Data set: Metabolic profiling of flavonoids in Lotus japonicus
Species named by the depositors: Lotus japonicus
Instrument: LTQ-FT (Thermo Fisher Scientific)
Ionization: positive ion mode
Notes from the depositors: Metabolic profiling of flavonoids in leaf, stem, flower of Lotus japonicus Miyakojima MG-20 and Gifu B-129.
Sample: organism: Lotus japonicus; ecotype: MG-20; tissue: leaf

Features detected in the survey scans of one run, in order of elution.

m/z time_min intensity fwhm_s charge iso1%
304.6402 40.18 1.5e4 5 - -
379.0362 40.19 3.7e4 3 - -
376.0378 40.19 7.4e4 7 - -
810.3964 40.20 8.6e4 3 - -
610.2753 40.23 8.3e4 4 - -
378.0349 40.26 6.3e4 6 - -
266.2324 40.27 3.3e4 8 - -
810.3971 40.28 6.9e4 3 - -
1109.6620 40.28 1.4e4 21 1 70
249.2058 40.29 3.8e4 8 - -
756.3646 40.29 1.9e4 11 - -
1102.3412 40.29 1.3e4 4 - -
1122.3162 40.30 1.5e4 12 1 51
540.9462 40.30 1.4e4 7 - -
668.2295 40.30 1.4e4 11 - -
1100.3343 40.32 4.4e4 13 - -
235.1803 40.32 1.5e4 6 - -
1102.6582 40.32 1.4e4 4 - -
304.6404 40.33 1.6e4 12 - -
378.0349 40.35 6.3e4 8 - -
1101.6550 40.35 2.3e4 8 - -
366.1751 40.36 2.4e4 6 - -
628.2233 40.36 1.9e4 10 - -
1117.3549 40.37 1.6e4 4 - -
266.2324 40.38 3.5e4 10 - -
1139.6095 40.39 4.2e4 2 1 55
271.1878 40.40 3.0e4 13 - -
533.1284 40.40 2.9e4 10 1 31
540.9478 40.42 1.8e4 4 - -
380.0339 40.44 6.8e4 3 - -
366.1757 40.44 3.8e4 8 - -
550.8482 40.44 1.9e4 11 - -
1102.6585 40.44 1.5e4 5 - -
376.0379 40.46 7.2e4 33 - -
371.1310 40.46 1.5e4 9 - -
1023.3333 40.46 1.3e4 9 - -
380.0319 40.47 2.1e4 9 - -
378.0349 40.52 6.4e4 9 - -
249.2059 40.52 3.9e4 10 - -
562.8430 40.55 1.7e4 23 - -
249.2059 40.57 3.6e4 8 - -
304.6406 40.57 1.5e4 16 - -
1110.6570 40.58 1.4e4 3 - -
810.3929 40.58 1.5e4 4 - -
378.0348 40.63 6.5e4 6 - -
1259.3650 40.63 2.3e4 10 1 67
1123.6389 40.68 8.3e4 7 - -
380.0320 40.69 2.2e4 11 - -
562.3335 40.69 2.2e4 176 - -
266.2324 40.71 3.7e4 9 - -
235.1804 40.71 1.4e4 5 - -
271.1877 40.72 2.9e4 5 - -
610.2703 40.73 7.8e4 3 - -
818.9178 40.73 1.6e4 4 - -
1141.6576 40.75 2.4e4 16 - -
1101.6549 40.76 2.1e4 5 - -
249.2059 40.77 4.0e4 6 - -
377.0432 40.81 3.6e4 3 - -
374.5644 40.82 1.4e4 53 - -
379.0404 40.83 5.1e4 3 - -
375.2275 40.83 1.5e4 4 - -
540.6129 40.84 3.2e4 8 - -
378.0349 40.85 6.6e4 7 - -
376.0379 40.85 6.5e4 23 - -
486.2543 40.85 5.2e4 11 1 23
550.8479 40.85 1.8e4 16 - -
1140.6071 40.86 1.4e4 5 - -
491.2099 40.87 2.3e4 9 - -
380.0320 40.87 2.1e4 25 - -
562.8428 40.87 1.8e4 10 - -
787.2076 40.88 3.1e4 10 1 41
945.5050 40.90 1.3e4 9 - -
1139.6502 40.91 5.6e4 234 - -
266.2324 40.91 3.2e4 10 1 16
1325.6004 40.91 1.4e4 8 1 81
559.3620 40.93 1.4e4 32 - -
810.3925 40.94 1.5e4 4 - -
1126.6445 40.95 3.3e4 5 - -
249.2058 40.96 4.1e4 8 - -
235.1803 40.96 1.5e4 4 - -
760.3226 40.99 1.5e4 8 - -
378.0348 41.01 7.0e4 6 - -
266.2324 41.02 3.3e4 6 - -
235.1803 41.02 1.4e4 8 - -
668.3006 41.04 2.0e4 9 - -
249.2058 41.05 3.6e4 9 - -
667.2970 41.09 5.4e4 9 - -
271.1877 41.09 2.5e4 5 - -
1126.6408 41.12 2.5e4 5 - -
378.0349 41.15 6.9e4 10 - -
235.1803 41.15 1.5e4 3 - -
405.2076 41.15 1.4e4 15 - -
271.1877 41.16 3.1e4 6 1 21
249.2058 41.18 4.2e4 5 - -
304.6402 41.18 1.4e4 8 2 39
476.2488 41.19 2.6e4 12 - -
377.0423 41.20 5.6e4 3 - -
266.2324 41.24 3.1e4 6 - -
559.3618 41.24 1.3e4 27 - -
376.0378 41.26 5.9e4 6 - -
536.2336 41.30 5.3e4 11 1 29
519.2071 41.30 4.9e4 9 - -
1102.6592 41.30 1.4e4 6 - -
380.0320 41.32 2.3e4 20 - -
249.2059 41.34 3.8e4 20 - -
304.6406 41.34 1.4e4 9 2 29
1126.6468 41.34 3.5e4 4 - -
550.8481 41.35 2.2e4 33 - -
376.0379 41.37 6.6e4 23 - -
374.5643 41.38 1.3e4 14 - -
810.3925 41.38 1.3e4 8 - -
1126.6419 41.39 4.5e4 3 - -
541.1851 41.41 5.9e4 3 - -
1121.7298 41.41 2.5e4 3 - -
378.0349 41.41 6.8e4 18 1 18
266.2324 41.43 3.7e4 8 - -
235.1803 41.45 1.5e4 4 - -
304.6403 41.46 1.4e4 4 - -
667.2976 41.51 2.5e4 10 1 40
570.3237 41.52 3.1e4 3 - -
550.8479 41.52 2.0e4 20 - -
540.9493 41.53 5.0e4 3 - -
266.2323 41.54 3.2e4 7 - -
304.6402 41.54 1.3e4 6 - -
378.0348 41.56 6.3e4 4 - -
551.3511 41.56 7.3e4 8 - -
235.1802 41.57 1.4e4 3 - -
611.2885 41.60 2.8e4 8 - -
374.5644 41.62 1.5e4 71 - -
235.1803 41.63 1.4e4 8 - -
1139.6102 41.66 2.8e4 4 - -
380.0300 41.67 5.8e4 3 1 33
250.2088 41.69 4.9e4 4 - -
674.1307 41.69 1.3e4 13 - -
378.0349 41.70 6.8e4 8 - -
266.2324 41.70 3.8e4 9 - -
304.6400 41.70 1.4e4 8 - -
1101.6550 41.76 2.2e4 9 - -
304.6406 41.77 1.5e4 12 - -
376.0379 41.79 6.7e4 13 - -
249.2059 41.79 4.3e4 31 - -
378.0348 41.81 6.6e4 4 - -
266.2323 41.82 3.6e4 5 - -
810.3888 41.86 8.1e4 4 - -
379.0404 41.86 4.1e4 3 - -
1353.6307 41.92 1.9e4 11 - -
271.1877 41.93 2.5e4 5 - -
943.5259 41.93 1.4e4 12 1 56
1354.6352 41.95 1.6e4 8 - -
551.3421 41.96 3.7e4 3 - -
376.0378 41.96 6.7e4 7 - -
905.5591 41.96 1.4e4 3 - -
266.2324 41.98 3.1e4 6 - -
271.1877 41.99 2.8e4 4 - -
550.8482 41.99 2.0e4 20 - -
905.4683 41.99 1.4e4 6 - -
559.3617 41.99 1.4e4 31 - -
540.6130 42.00 4.0e4 3 - -
995.8140 42.00 1.8e4 5 - -
905.3764 42.03 1.7e4 3 - -
304.6405 42.04 1.6e4 7 2 31
612.2033 42.06 2.0e4 9 - -
1126.6537 42.07 3.6e4 4 - -
378.0349 42.09 6.2e4 12 - -
376.0378 42.09 5.7e4 5 - -
707.5580 42.10 1.5e4 5 - -
540.9474 42.13 6.0e4 3 - -
272.1921 42.13 5.7e4 3 - -
905.5549 42.13 2.9e4 2 - -
271.1878 42.13 3.1e4 26 - -
825.4823 42.13 1.6e4 8 - -
376.0379 42.19 6.6e4 15 - -
707.7002 42.19 1.8e4 9 - -
1106.4535 42.19 2.0e4 3 - -
235.1802 42.20 1.3e4 5 - -
405.2077 42.23 1.3e4 28 - -
1121.9978 42.24 1.5e4 3 - -
266.2324 42.24 3.5e4 9 - -
304.6407 42.26 1.4e4 14 - -
815.9909 42.30 1.3e4 37 - -
249.2059 42.35 3.4e4 7 - -
266.2323 42.37 3.6e4 5 - -
550.8479 42.37 1.9e4 19 - -
562.8430 42.40 1.9e4 103 - -
304.6404 42.40 1.5e4 7 - -
272.1923 42.44 3.9e4 5 - -
249.2058 42.45 3.7e4 5 1 19
266.2324 42.45 3.4e4 8 - -
377.0432 42.46 5.7e4 3 - -
570.3257 42.46 4.4e4 3 - -
1103.6621 42.46 3.1e4 4 - -
378.0350 42.46 6.6e4 20 - -
271.1878 42.50 2.9e4 5 - -
380.0320 42.51 2.4e4 52 - -
1102.6581 42.53 1.4e4 7 - -
266.2324 42.56 3.4e4 11 - -
667.2969 42.56 3.1e4 8 1 61
1139.6053 42.57 3.0e4 5 - -
731.8730 42.57 1.7e4 6 - -
810.3928 42.59 1.6e4 8 - -
